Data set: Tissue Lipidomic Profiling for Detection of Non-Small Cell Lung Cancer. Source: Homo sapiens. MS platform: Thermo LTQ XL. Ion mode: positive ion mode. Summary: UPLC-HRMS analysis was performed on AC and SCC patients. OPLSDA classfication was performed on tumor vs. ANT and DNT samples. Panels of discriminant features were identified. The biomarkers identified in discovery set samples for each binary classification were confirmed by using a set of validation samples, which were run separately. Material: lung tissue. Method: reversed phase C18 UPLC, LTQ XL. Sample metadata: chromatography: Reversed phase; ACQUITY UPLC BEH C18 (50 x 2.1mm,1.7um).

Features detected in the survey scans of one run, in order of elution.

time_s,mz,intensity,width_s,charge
282,171.1507,6.7e4,27,-
285,812.5536,1.5e5,11,1
288,102.1281,3.0e5,14,-
293,512.5085,5.4e6,11,1
299,538.5240,5.2e5,14,1
299,788.5542,2.7e5,19,1
301,102.1282,2.9e5,14,-
301,719.5784,7.6e4,14,1
307,121.1230,1.2e5,49,-
309,804.5642,2.7e5,30,1
312,670.4759,4.4e5,11,1
315,516.4310,1.4e6,11,1
315,102.1282,2.8e5,16,-
315,728.5307,9.5e4,16,-
318,717.5622,9.0e4,11,1
318,385.3544,7.9e4,68,-
320,778.5486,2.9e5,11,1
323,854.5805,3.0e5,11,1
323,838.5700,1.1e5,14,1
326,102.1282,3.1e5,49,-
326,121.1231,1.2e5,49,-
331,1210.8282,1.8e5,11,1
334,675.5533,2.5e6,14,1
337,678.5160,1.2e6,14,1
342,701.5701,3.8e6,14,1
342,728.5324,2.1e5,14,1
345,754.5492,1.6e6,14,1
345,830.5822,1.0e6,17,1
345,1169.7311,1.1e5,11,1
348,788.5531,7.8e4,11,1
350,704.5328,8.1e5,25,1
350,781.5687,7.0e5,19,1
350,698.5104,2.7e5,11,1
350,594.4925,7.0e4,11,1
356,790.5715,3.7e5,11,1
356,900.5738,2.2e5,8,1
356,901.5736,6.3e4,17,-
359,730.5503,4.2e6,14,1
362,102.1285,2.4e5,8,-
367,806.5825,7.7e6,13,1
367,756.5661,3.9e6,29,1
367,177.0356,2.3e5,30,1
367,677.5674,1.8e5,16,1
370,177.0361,2.4e5,19,1
370,237.0946,2.1e5,19,1
370,369.3564,1.9e5,11,1
370,832.5965,1.4e5,13,-
370,250.9594,1.3e5,19,-
370,311.0175,1.3e5,19,1
370,338.3460,1.1e5,33,1
372,738.5199,1.5e5,11,1
375,780.5677,2.1e6,11,1
375,758.5721,3.6e5,27,1
380,279.1625,8.0e4,60,-
383,689.5686,2.0e6,13,1
383,876.5695,1.0e6,16,1
383,692.5310,8.8e5,11,1
383,102.1278,2.3e5,10,1
383,782.6105,8.9e4,16,1
386,782.5825,6.4e6,19,1
386,599.5119,4.4e5,10,1
386,625.5280,2.6e5,10,1
388,540.5406,2.4e6,13,1
388,832.5960,8.4e5,16,1
388,902.5861,8.0e5,10,1
388,536.1717,1.7e5,13,1
388,121.1231,1.3e5,24,-
388,721.5929,1.2e5,13,1
391,764.5353,3.7e5,13,1
394,768.5667,7.0e5,13,1
394,714.5171,1.3e5,13,1
394,586.4457,9.1e4,11,-
396,1194.8378,1.0e6,14,1
396,102.1284,1.9e5,21,-
396,177.0359,7.8e4,17,-
399,852.5741,5.8e5,14,1
399,718.5502,3.8e5,24,1
399,794.5807,1.4e5,11,1
399,738.5182,7.0e4,11,1
399,784.5236,6.8e4,11,1
402,544.4647,8.4e5,14,1
405,719.5790,1.3e6,14,1
405,430.3861,2.2e5,14,1
405,878.5898,1.7e5,11,1
405,772.5391,1.0e5,11,1
407,790.5868,2.2e5,11,1
410,740.5348,4.3e5,14,1
413,806.5820,6.6e6,16,1
413,744.5655,1.7e6,14,1
418,858.6132,3.6e5,16,1
421,832.5966,9.8e5,16,1
421,770.5815,2.9e5,16,1
421,102.1284,1.8e5,27,1
421,764.5564,1.3e5,8,1
421,760.5230,1.0e5,14,1
424,792.6025,7.1e5,11,1
424,177.0357,8.4e4,24,-
426,510.4940,4.8e5,11,1
426,878.5888,2.3e5,8,1
426,879.5900,8.5e4,8,1
